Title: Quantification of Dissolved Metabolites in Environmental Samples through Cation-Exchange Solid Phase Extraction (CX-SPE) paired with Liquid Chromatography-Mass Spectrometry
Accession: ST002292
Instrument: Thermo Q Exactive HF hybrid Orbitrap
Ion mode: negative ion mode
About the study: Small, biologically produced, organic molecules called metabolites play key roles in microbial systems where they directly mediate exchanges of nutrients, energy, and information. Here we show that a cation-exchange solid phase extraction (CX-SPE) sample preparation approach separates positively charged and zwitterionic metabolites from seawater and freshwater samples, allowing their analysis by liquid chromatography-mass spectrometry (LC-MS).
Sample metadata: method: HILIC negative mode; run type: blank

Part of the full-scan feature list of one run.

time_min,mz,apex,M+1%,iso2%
0.08,100.003,2.7e5,-,-
0.08,112.039,2.4e5,-,-
0.08,110.024,2.0e5,-,-
0.08,71.013,2.0e5,-,-
0.08,164.083,2.0e5,-,-
0.08,129.018,1.8e5,-,-
0.08,100.925,1.3e5,-,-
0.08,126.019,1.2e5,-,-
0.08,154.062,1.1e5,-,-
0.08,112.003,9.8e4,-,-
0.08,165.041,8.4e4,-,-
0.08,143.071,5.3e4,-,-
0.11,229.073,5.6e4,-,-
0.11,124.015,4.8e4,-,-
0.13,87.019,2.0e5,-,-
0.13,112.014,1.3e5,-,-
0.13,82.960,1.1e5,-,-
0.13,212.878,9.6e4,-,-
0.13,98.955,9.0e4,-,-
0.13,101.023,8.5e4,-,-
0.13,68.024,7.2e4,-,-
0.13,63.991,6.3e4,-,-
0.13,93.020,5.8e4,-,-
0.13,113.060,4.3e4,-,-
0.14,115.003,2.7e5,-,-
0.14,124.051,2.6e5,-,-
0.14,85.040,2.1e5,-,-
0.14,146.965,1.7e5,-,-
0.14,61.116,1.7e5,-,-
0.14,92.049,1.6e5,-,-
0.14,283.639,1.2e5,-,-
0.14,211.277,9.3e4,-,-
0.14,148.112,8.9e4,-,-
0.14,61.027,8.4e4,-,-
0.14,61.036,7.5e4,-,-
0.14,283.629,7.3e4,-,-
0.14,164.035,6.1e4,-,-
0.16,112.998,2.1e5,-,-
0.16,112.985,1.3e5,-,-
0.16,102.055,1.2e5,-,-
0.16,115.039,1.0e5,-,-
0.16,169.834,8.3e4,-,-
0.16,179.057,7.9e4,-,-
0.16,61.998,7.7e4,-,-
0.16,200.057,7.5e4,-,-
0.16,167.836,7.3e4,-,-
0.16,95.060,6.5e4,-,-
0.16,144.975,5.7e4,-,-
0.16,215.068,5.2e4,-,-
0.16,135.035,3.8e4,-,-
0.16,68.996,3.7e4,-,-
0.18,108.019,2.8e5,-,-
0.18,134.071,2.8e5,-,-
0.18,97.040,2.7e5,-,-
0.18,172.062,2.6e5,-,-
0.18,135.067,2.4e5,-,-
0.18,162.078,2.3e5,-,-
0.18,202.073,2.2e5,-,-
0.18,161.046,1.9e5,-,-
0.18,119.060,1.9e5,-,-
0.18,200.094,1.9e5,-,-
0.18,161.083,1.9e5,-,-
0.18,184.062,1.8e5,-,-
0.18,137.035,1.7e5,-,-
0.18,225.089,1.7e5,-,-
0.18,111.019,1.7e5,-,-
0.18,174.078,1.6e5,-,-
0.18,228.089,1.4e5,-,-
0.18,185.083,1.4e5,-,-
0.18,94.029,1.4e5,-,-
0.18,160.062,1.3e5,-,-
0.18,119.024,1.3e5,-,-
0.18,98.035,1.2e5,-,-
0.18,183.067,1.2e5,-,-
0.18,199.073,1.2e5,-,-
0.18,201.078,1.2e5,-,-
0.18,110.024,1.2e5,-,-
0.18,210.079,1.1e5,-,-
0.18,148.062,1.1e5,-,-
0.18,188.057,1.1e5,-,-
0.18,107.037,1.1e5,-,-
0.18,188.093,1.1e5,-,-
0.18,104.024,1.1e5,-,-
0.18,193.073,9.9e4,-,-
0.18,187.073,9.5e4,-,-
0.18,174.067,9.3e4,-,-
0.18,84.044,9.1e4,-,-
0.18,122.071,8.8e4,-,-
0.18,134.059,8.6e4,-,-
0.18,117.045,8.5e4,-,-
0.18,176.082,8.1e4,-,-
0.18,137.046,8.0e4,-,-
0.18,187.098,7.7e4,-,-
0.18,191.057,7.7e4,-,-
0.18,182.047,7.7e4,-,-
0.18,141.066,7.3e4,-,-
0.18,230.105,7.0e4,-,-
0.18,180.077,6.7e4,-,-
0.18,137.071,6.6e4,-,-
0.18,119.048,6.6e4,-,-
0.18,177.041,6.5e4,-,-
0.18,205.073,6.3e4,-,-
0.18,252.101,5.8e4,-,-
0.18,137.054,5.7e4,-,-
0.18,218.105,5.7e4,-,-
0.18,197.083,4.8e4,-,-
0.19,116.024,2.1e5,-,-
0.19,87.008,2.0e5,-,-
0.19,158.072,1.1e5,-,-
0.19,155.035,1.1e5,-,-
0.19,142.040,1.1e5,-,-
0.19,243.100,1.0e5,-,-
0.19,115.029,9.2e4,-,-
0.19,199.062,8.0e4,-,-
0.19,237.089,7.9e4,-,-
0.19,150.030,7.4e4,-,-
0.19,215.094,6.2e4,-,-
0.19,242.105,6.1e4,-,-
0.19,61.009,4.2e4,-,-
0.19,157.086,3.9e4,-,-
0.21,128.034,1.3e5,-,-
0.21,128.009,6.6e4,-,-
0.23,64.969,6.1e4,-,-
0.23,74.961,4.2e4,-,-
0.24,227.224,6.1e4,-,-
0.26,84.008,1.2e5,-,-
0.26,158.035,5.9e4,-,-
0.26,147.019,5.7e4,-,-
0.26,212.240,5.1e4,-,-
0.26,178.054,4.9e4,-,-
0.28,167.053,1.2e5,-,-
0.28,228.932,4.1e4,-,-
0.29,178.062,7.5e4,-,-
0.29,282.112,4.8e4,-,-
0.31,116.934,1.8e5,-,-
0.31,117.091,1.1e5,-,-
0.31,212.235,6.9e4,-,-
0.31,255.100,6.5e4,-,-
0.32,211.912,1.1e5,-,-
0.34,61.017,2.1e5,-,-
0.34,272.019,1.5e5,-,-
0.34,119.946,5.4e4,-,-
0.35,121.059,4.8e4,-,-
0.35,176.046,4.6e4,-,-
0.37,158.016,4.9e4,-,-
0.37,190.062,4.3e4,-,-
0.37,265.158,3.7e4,-,-
0.37,181.991,3.6e4,-,-
0.37,203.057,3.5e4,-,-
0.39,61.017,2.6e5,-,-
0.39,188.939,9.7e4,-,-
0.39,232.084,5.7e4,-,-
0.39,241.085,4.6e4,-,-
0.39,207.050,3.6e4,-,-
0.40,99.019,2.6e5,-,-
0.40,76.987,1.0e5,-,-
0.40,297.154,1.0e5,-,-
0.40,156.056,8.2e4,-,-
0.40,129.030,6.2e4,-,-
0.40,227.211,5.8e4,-,-
0.40,166.957,5.4e4,-,-
0.40,172.051,4.6e4,-,-
0.40,199.098,4.3e4,-,-
0.40,251.105,3.6e4,-,-
0.40,123.030,3.5e4,-,-
0.42,471.943,6.1e4,-,-
0.42,157.086,5.2e4,-,-
0.42,166.014,3.9e4,-,-
0.42,141.030,3.6e4,-,-
0.42,153.030,3.6e4,-,-
0.44,162.959,7.7e4,-,-
0.44,61.998,6.7e4,-,-
0.44,377.984,3.7e4,-,-
0.45,260.130,3.9e4,-,-
0.47,61.002,2.2e5,-,-
0.47,312.012,7.5e4,-,-
0.47,239.113,5.1e4,-,-
0.47,125.071,4.0e4,-,-
0.48,167.053,1.0e5,-,-
0.48,116.959,3.5e4,-,-
0.50,123.067,1.2e5,-,-
0.50,104.024,1.0e5,-,-
0.50,109.051,6.3e4,-,-
0.50,134.046,4.4e4,-,-
0.50,137.071,3.8e4,-,-
0.50,94.004,3.7e4,-,-
0.50,386.183,3.6e4,-,-
0.51,95.975,8.3e4,-,-
0.51,199.098,4.5e4,-,-
0.51,185.154,3.8e4,-,-
0.51,146.097,3.7e4,-,-
0.53,147.031,4.6e4,-,-
0.53,108.044,3.8e4,-,-
0.55,100.039,2.1e5,-,-
0.55,76.003,7.0e4,-,-
0.55,96.019,4.3e4,-,-
0.55,176.094,3.8e4,-,-
0.55,93.028,3.6e4,-,-
0.58,167.053,1.1e5,-,-
0.60,178.073,5.2e4,-,-
